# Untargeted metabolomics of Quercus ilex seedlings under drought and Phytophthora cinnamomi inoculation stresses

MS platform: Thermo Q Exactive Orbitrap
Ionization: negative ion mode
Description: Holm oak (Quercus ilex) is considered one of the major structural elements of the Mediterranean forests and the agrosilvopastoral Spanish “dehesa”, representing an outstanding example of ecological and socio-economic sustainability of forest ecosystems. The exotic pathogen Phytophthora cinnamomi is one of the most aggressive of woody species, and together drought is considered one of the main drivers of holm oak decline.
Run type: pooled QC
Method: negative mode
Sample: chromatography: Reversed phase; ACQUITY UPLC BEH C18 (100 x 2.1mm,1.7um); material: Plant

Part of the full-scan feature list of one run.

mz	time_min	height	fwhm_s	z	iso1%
112.986	6.20	3.5e8	8	1	2
96.970	6.20	2.5e7	3	-	-
435.129	6.20	2.0e7	3	1	22
503.117	6.20	1.5e7	3	1	23
377.182	6.21	2.3e7	4	1	19
571.218	6.21	1.0e7	3	1	32
389.124	6.22	3.2e7	3	1	22
419.228	6.23	1.5e7	3	1	22
415.197	6.24	2.2e8	3	1	22
483.185	6.24	7.2e7	3	1	23
116.928	6.24	1.7e7	11	-	-
551.213	6.24	5.9e7	3	1	29
479.213	6.24	1.2e7	5	1	23
112.985	6.25	3.5e8	7	-	-
447.093	6.27	4.3e7	3	1	23
539.213	6.27	2.4e7	3	1	28
493.229	6.27	9.2e6	3	1	25
537.255	6.31	2.3e7	3	1	25
477.104	6.33	4.9e7	3	1	25
507.114	6.33	1.5e7	3	1	26
112.986	6.35	3.4e8	3	-	-
96.970	6.35	2.5e7	10	-	-
415.197	6.39	4.0e7	3	1	22
483.185	6.39	1.9e7	3	1	24
112.986	6.43	3.5e8	5	-	-
96.970	6.43	2.4e7	5	-	-
116.928	6.43	1.8e7	16	-	-
100.934	6.43	1.1e7	61	-	-
183.103	6.44	6.5e7	3	1	11
587.234	6.44	2.4e7	3	1	30
315.145	6.45	1.2e7	3	1	16
197.082	6.47	6.3e7	3	1	12
153.092	6.47	1.5e7	3	1	10
96.970	6.48	2.4e7	8	-	-
112.986	6.50	3.4e8	4	1	2
417.213	6.50	1.6e7	3	1	20
431.192	6.51	1.4e7	3	1	23
509.223	6.52	1.6e7	3	1	25
499.180	6.52	1.2e7	3	1	23
485.200	6.52	9.1e6	4	1	23
377.182	6.54	2.8e7	5	1	18
445.169	6.54	1.6e7	4	1	22
723.504	6.54	2.9e8	3	1	42
791.490	6.54	3.1e7	3	1	42
713.473	6.54	1.3e7	4	1	42
775.474	6.54	1.1e7	3	1	44
80.392	6.54	9.7e6	2	-	-
112.985	6.56	3.2e8	3	1	2
183.102	6.57	3.2e7	3	1	11
287.150	6.57	5.9e7	3	1	15
96.970	6.63	2.4e7	2	-	-
487.146	6.65	1.2e7	3	1	22
507.244	6.66	1.6e7	3	1	25
227.071	6.68	1.1e7	3	1	14
609.125	6.68	1.2e7	3	1	34
112.986	6.69	3.6e8	4	-	-
489.104	6.70	1.1e7	3	1	25
112.985	6.73	3.5e8	3	1	2
96.970	6.73	2.5e7	16	-	-
199.098	6.74	3.7e7	3	1	11
155.108	6.74	1.3e7	3	1	10
497.166	6.74	1.5e7	3	1	28
243.124	6.75	1.7e7	3	1	13
577.286	6.77	1.5e7	3	1	30
112.985	6.78	3.3e8	2	-	-
517.192	6.79	2.5e7	3	1	27
836.589	6.82	1.7e8	3	1	50
904.574	6.82	1.4e7	3	1	48
445.169	6.83	1.1e7	3	1	19
112.985	6.84	3.3e8	3	-	-
521.260	6.85	9.8e6	3	1	27
112.985	6.86	3.2e8	1	-	-
506.196	6.87	1.4e7	8	1	20
573.180	6.87	1.3e7	3	1	26
112.985	6.91	3.6e8	3	1	2
377.182	6.91	2.9e7	3	1	19
445.169	6.91	1.1e7	3	1	21
96.970	6.92	2.4e7	2	-	-
112.985	6.93	3.8e8	4	-	-
116.928	6.94	2.0e7	14	-	-
505.193	6.95	5.8e7	8	-	-
445.244	6.97	1.1e7	3	1	24
112.986	6.99	3.4e8	1	-	-
573.180	7.04	9.1e6	3	1	24
949.671	7.04	2.9e7	3	1	59
112.985	7.05	3.4e8	2	1	2
507.208	7.05	1.7e7	3	1	24
112.985	7.08	3.5e8	4	1	2
183.102	7.09	9.9e6	3	1	11
569.260	7.10	2.1e7	3	1	31
116.928	7.12	1.7e7	4	-	-
481.171	7.12	1.6e7	3	1	24
267.124	7.13	1.9e7	3	1	15
519.208	7.13	2.5e7	5	1	26
445.244	7.14	1.0e7	3	1	26
112.986	7.15	3.6e8	6	1	2
477.198	7.16	2.8e7	3	1	22
491.213	7.23	2.2e7	5	1	24
112.985	7.25	3.6e8	6	-	-
373.150	7.26	1.2e7	3	1	19
493.229	7.30	6.0e7	3	1	23
561.216	7.30	1.3e7	3	1	25
112.985	7.34	3.7e8	2	1	2
116.928	7.34	2.1e7	21	-	-
595.276	7.37	3.3e7	3	1	33
112.985	7.38	3.6e8	2	-	-
575.196	7.38	8.4e7	3	1	25
174.956	7.38	1.1e7	24	-	-
507.208	7.38	5.1e8	3	1	24
559.179	7.39	1.8e7	3	1	23
497.180	7.39	1.0e7	3	1	25
130.944	7.39	9.3e6	3	-	-
559.201	7.42	1.3e7	4	1	26
491.214	7.42	3.7e7	4	1	24
96.969	7.43	2.0e7	5	-	-
112.985	7.45	3.6e8	4	1	2
576.199	7.46	1.2e7	3	1	22
493.230	7.47	1.7e8	3	1	24
561.216	7.47	5.7e7	3	1	26
447.222	7.47	1.3e7	3	1	24
112.985	7.48	3.7e8	6	-	-
269.139	7.49	2.1e7	3	1	15
185.118	7.51	1.7e8	3	1	11
253.106	7.51	2.0e7	3	1	12
130.944	7.54	9.1e6	7	-	-
521.224	7.58	1.5e7	4	1	24
635.140	7.60	1.2e7	3	1	35
112.985	7.63	4.0e8	4	1	2
493.229	7.63	2.4e7	4	1	25
96.970	7.63	2.4e7	11	-	-
130.944	7.65	9.8e6	4	-	-
112.985	7.66	3.9e8	4	1	2
375.166	7.69	2.1e7	3	1	18
174.956	7.70	1.1e7	16	-	-
130.944	7.72	1.0e7	5	-	-
130.944	7.79	1.2e7	11	-	-
361.187	7.81	1.1e7	3	1	19
445.244	7.81	1.0e7	3	1	26
112.985	7.86	3.9e8	15	1	2
116.928	7.86	2.3e7	41	-	-
559.276	7.87	9.2e6	3	1	31
445.244	7.97	1.1e7	3	1	24
112.985	7.97	3.9e8	9	-	-
407.301	7.98	1.6e7	4	1	23
227.129	8.05	2.2e7	3	1	13
242.176	8.07	1.8e7	3	1	14
327.217	8.07	9.1e6	3	1	17
130.944	8.08	1.1e7	10	-	-
100.934	8.09	2.0e7	3	-	-
130.944	8.10	1.2e7	3	-	-
112.985	8.12	3.7e8	2	-	-
695.401	8.13	9.5e6	4	1	41
112.985	8.15	3.9e8	2	-	-
130.944	8.16	1.2e7	1	-	-
116.928	8.16	2.3e7	3	-	-
112.985	8.17	4.0e8	2	-	-
130.944	8.18	1.2e7	9	-	-
100.933	8.19	2.1e7	13	-	-
781.177	8.23	1.0e7	5	1	43
116.928	8.32	2.3e7	13	-	-
130.944	8.32	1.2e7	6	-	-
331.249	8.33	1.1e7	3	1	20
695.401	8.37	3.5e7	3	1	39
763.388	8.37	1.1e7	3	1	46
112.985	8.40	4.0e8	14	-	-
96.970	8.43	2.1e7	2	-	-
130.944	8.43	1.3e7	2	-	-
112.985	8.44	3.8e8	1	-	-
130.944	8.45	1.4e7	4	1	1
100.934	8.47	2.3e7	11	-	-
112.985	8.51	4.0e8	3	-	-
96.969	8.51	2.2e7	3	-	-
116.928	8.52	2.3e7	10	-	-
96.969	8.53	2.0e7	2	-	-
112.985	8.57	4.2e8	4	-	-
96.969	8.57	2.1e7	2	-	-
823.188	8.61	1.7e7	3	1	49
293.176	8.64	9.8e7	3	1	19
361.163	8.64	1.3e7	3	1	20
116.928	8.64	2.3e7	14	-	-
112.985	8.68	4.0e8	6	-	-
96.969	8.69	2.1e7	9	-	-
174.956	8.69	1.6e7	61	-	-
112.985	8.71	4.0e8	1	-	-
130.944	8.71	1.5e7	13	-	-
130.944	8.73	1.4e7	3	-	-
96.970	8.75	2.1e7	7	-	-
823.188	8.76	1.5e7	3	1	47
112.985	8.79	3.9e8	2	-	-
112.985	8.84	4.1e8	1	-	-
100.934	8.89	3.0e7	10	-	-
116.928	8.90	2.3e7	7	-	-
384.935	8.90	1.1e7	94	-	-
112.985	8.90	4.2e8	10	-	-
100.934	8.90	2.9e7	2	-	-
130.944	8.90	1.8e7	14	1	1
248.960	8.98	1.2e8	18	1	4
841.460	8.98	5.8e7	3	1	48
909.446	8.99	1.4e7	3	1	50
112.985	9.04	4.3e8	4	-	-
394.296	9.06	6.1e7	3	1	24
841.459	9.06	4.7e7	3	1	48
909.446	9.06	9.1e6	3	1	45
112.985	9.10	4.3e8	2	-	-
116.928	9.13	2.3e7	57	-	-
695.401	9.13	1.9e7	3	1	41
100.933	9.14	2.5e7	2	-	-
100.933	9.16	2.6e7	1	-	-
112.985	9.18	4.1e8	3	-	-
100.934	9.18	2.8e7	6	-	-
130.944	9.18	1.6e7	7	-	-
695.401	9.21	2.2e7	3	1	41
112.985	9.24	4.2e8	3	-	-
130.944	9.27	1.6e7	4	-	-
100.934	9.31	3.0e7	3	-	-
130.944	9.31	1.6e7	2	-	-
112.985	9.31	4.1e8	3	-	-
96.970	9.31	2.0e7	9	-	-
130.944	9.33	1.7e7	3	-	-
112.985	9.34	4.3e8	3	-	-
100.934	9.34	3.0e7	4	-	-
174.956	9.34	1.8e7	37	-	-
96.970	9.38	1.9e7	3	-	-
113.989	9.39	9.7e6	71	-	-
112.985	9.44	4.2e8	7	-	-
100.934	9.47	3.1e7	4	-	-
130.944	9.47	1.7e7	5	-	-
112.985	9.49	4.2e8	2	-	-
130.944	9.49	1.7e7	2	-	-
112.986	9.51	4.1e8	1	-	-
130.944	9.51	1.7e7	1	-	-
100.934	9.52	2.9e7	2	-	-
96.970	9.55	2.0e7	8	-	-
130.944	9.56	1.7e7	4	-	-
96.970	9.56	1.8e7	2	-	-
112.985	9.58	4.5e8	4	-	-
422.327	9.59	1.3e7	3	1	28
96.970	9.59	1.9e7	3	-	-
174.956	9.61	1.9e7	18	-	-
96.970	9.62	1.9e7	2	-	-
130.944	9.65	1.6e7	4	-	-
130.944	9.69	1.7e7	3	-	-
293.212	9.71	2.7e7	3	1	19
112.985	9.73	4.3e8	2	-	-
112.985	9.75	4.3e8	3	-	-
100.934	9.80	3.2e7	15	-	-
174.956	9.81	1.9e7	13	-	-
130.944	9.81	1.8e7	9	-	-
112.985	9.82	4.3e8	4	-	-
297.153	9.87	1.3e7	5	1	16
130.944	9.88	1.7e7	2	-	-
100.934	9.90	3.2e7	2	-	-
112.985	9.94	4.2e8	5	-	-
174.956	9.96	1.8e7	9	-	-
721.365	10.01	3.0e7	3	1	38
112.985	10.02	4.3e8	3	-	-
130.944	10.03	1.9e7	9	-	-
100.933	10.04	3.3e7	3	-	-
174.956	10.05	1.8e7	2	-	-
112.985	10.06	4.3e8	2	-	-
116.928	10.06	1.7e7	4	-	-
130.944	10.07	1.9e7	7	-	-
100.933	10.08	3.4e7	4	-	-
116.928	10.08	1.5e7	12	-	-
721.365	10.11	2.4e7	2	1	37
100.934	10.11	3.0e7	2	-	-
297.243	10.12	1.5e7	2	1	20
265.148	10.13	4.7e7	3	1	12
112.985	10.15	4.3e8	2	-	-
559.312	10.17	5.0e7	2	1	31
627.299	10.17	1.1e7	2	1	35
174.956	10.18	1.9e7	21	-	-
112.985	10.19	4.4e8	5	-	-
130.944	10.19	2.0e7	29	1	1
100.934	10.20	3.4e7	5	-	-
311.168	10.22	1.9e7	14	1	19
559.312	10.26	4.7e7	2	1	30
627.299	10.26	1.1e7	2	1	29
116.928	10.28	1.4e7	40	-	-
112.985	10.29	4.2e8	2	-	-
100.933	10.34	3.3e7	10	-	-
112.985	10.38	4.1e8	2	-	-
112.985	10.42	4.2e8	2	-	-
174.956	10.44	1.8e7	3	-	-
100.933	10.45	3.2e7	2	-	-
112.985	10.47	4.2e8	2	-	-
100.933	10.47	3.3e7	3	-	-
309.174	10.47	1.4e7	3	1	16
174.956	10.49	1.8e7	3	-	-
325.184	10.54	7.4e7	15	1	19
100.933	10.54	3.4e7	5	-	-
174.956	10.54	1.9e7	2	-	-
311.168	10.54	1.6e7	7	1	19
112.985	10.56	4.5e8	2	-	-
112.985	10.57	4.4e8	3	-	-
455.353	10.63	1.2e7	2	1	34
100.934	10.65	3.2e7	9	-	-
96.969	10.65	1.9e7	44	-	-
174.956	10.66	1.9e7	2	-	-
130.944	10.66	1.9e7	1	-	-
112.985	10.68	4.0e8	2	-	-
130.944	10.68	1.8e7	3	-	-
112.985	10.74	4.0e8	3	-	-
174.956	10.75	2.0e7	6	-	-
100.933	10.78	3.1e7	3	-	-
174.956	10.79	2.1e7	5	-	-
112.985	10.81	4.7e8	4	1	2
100.934	10.84	3.0e7	5	-	-
100.934	10.87	3.1e7	4	-	-
174.956	10.88	2.1e7	3	-	-
130.944	10.88	1.8e7	3	-	-
112.985	10.90	3.7e8	4	-	-
100.934	10.92	3.1e7	5	-	-
174.956	10.93	2.1e7	4	-	-
130.944	10.98	1.7e7	2	-	-
100.934	11.01	3.2e7	5	-	-
130.944	11.01	1.8e7	3	-	-
112.985	11.05	3.7e8	5	-	-
174.956	11.05	2.3e7	7	-	-
180.973	11.05	2.0e7	151	-	-
293.179	11.06	1.2e7	4	1	16
130.944	11.07	1.7e7	2	-	-
96.970	11.08	2.0e7	27	-	-
100.933	11.11	3.0e7	5	-	-
130.944	11.12	1.9e7	6	-	-
100.934	11.12	3.0e7	1	-	-
174.956	11.15	2.2e7	5	-	-
112.985	11.20	3.3e8	11	-	-
100.934	11.22	2.8e7	7	-	-
96.970	11.22	2.1e7	11	-	-
130.944	11.24	1.6e7	9	-	-
174.956	11.27	2.3e7	9	-	-
100.934	11.32	2.6e7	2	-	-
130.944	11.35	1.5e7	17	-	-
112.985	11.36	3.1e8	3	-	-
100.933	11.38	2.6e7	4	-	-
96.969	11.38	2.2e7	4	-	-
96.969	11.43	2.3e7	5	-	-
100.934	11.46	2.6e7	3	-	-
100.934	11.49	2.7e7	8	-	-
96.970	11.57	2.4e7	4	-	-
174.956	11.57	2.4e7	16	-	-
112.985	11.62	3.0e8	3	-	-
96.970	11.62	2.6e7	3	-	-
130.944	11.64	1.4e7	3	-	-
174.956	11.64	2.4e7	2	-	-
96.970	11.66	2.5e7	3	-	-
174.956	11.66	2.4e7	4	-	-
96.970	11.72	2.6e7	3	-	-
174.956	11.77	2.5e7	6	-	-
316.948	11.77	2.0e7	167	-	-
384.935	11.77	1.2e7	181	-	-
96.970	11.79	2.7e7	5	-	-
112.985	11.85	3.0e8	17	1	2
96.970	11.85	2.8e7	4	-	-
96.969	11.89	2.9e7	3	-	-
100.934	11.89	2.4e7	12	-	-
174.956	11.89	2.4e7	20	-	-
130.944	11.90	1.4e7	16	-	-
96.969	12.01	3.1e7	9	-	-
130.944	12.15	1.5e7	23	-	-
174.956	12.17	2.5e7	36	-	-
96.969	12.18	3.3e7	7	-	-
96.970	12.23	3.3e7	2	-	-
112.985	12.29	3.3e8	23	-	-
96.970	12.31	3.5e7	4	-	-
130.944	12.37	1.2e7	54	-	-
96.970	12.37	3.4e7	3	-	-
112.985	12.41	3.4e8	5	-	-
96.969	12.57	3.8e7	13	-	-
96.969	12.65	3.9e7	5	-	-
96.969	12.74	4.0e7	2	-	-
112.985	12.74	3.7e8	20	-	-
254.926	12.75	1.1e7	108	-	-
158.978	12.75	1.1e7	77	-	-
96.970	12.83	4.0e7	2	-	-
180.973	12.86	2.3e7	88	-	-
96.969	12.91	4.2e7	2	-	-
96.970	12.96	4.4e7	2	-	-
164.957	12.96	2.2e7	124	1	1
113.989	12.96	9.1e6	12	-	-
96.970	12.97	4.4e7	1	-	-
310.931	13.03	9.8e6	149	-	-
96.970	13.06	4.6e7	6	-	-
242.943	13.06	1.6e7	142	1	6
174.956	13.08	4.7e7	15	-	-
112.985	13.15	4.7e8	24	-	-
112.985	13.17	5.7e8	2	-	-
112.985	13.20	1.0e9	2	-	-
96.969	13.20	8.6e7	2	-	-
174.956	13.20	3.6e7	3	-	-
110.976	13.20	2.1e7	4	-	-
226.927	13.20	9.6e6	13	1	3
96.969	13.22	8.4e7	2	-	-
112.985	13.24	2.5e9	3	-	-
212.911	13.24	9.8e6	3	-	-
170.833	13.25	3.5e7	2	-	-
134.894	13.25	2.9e7	3	-	-
168.836	13.25	2.4e7	2	-	-
172.830	13.25	1.8e7	2	1	12
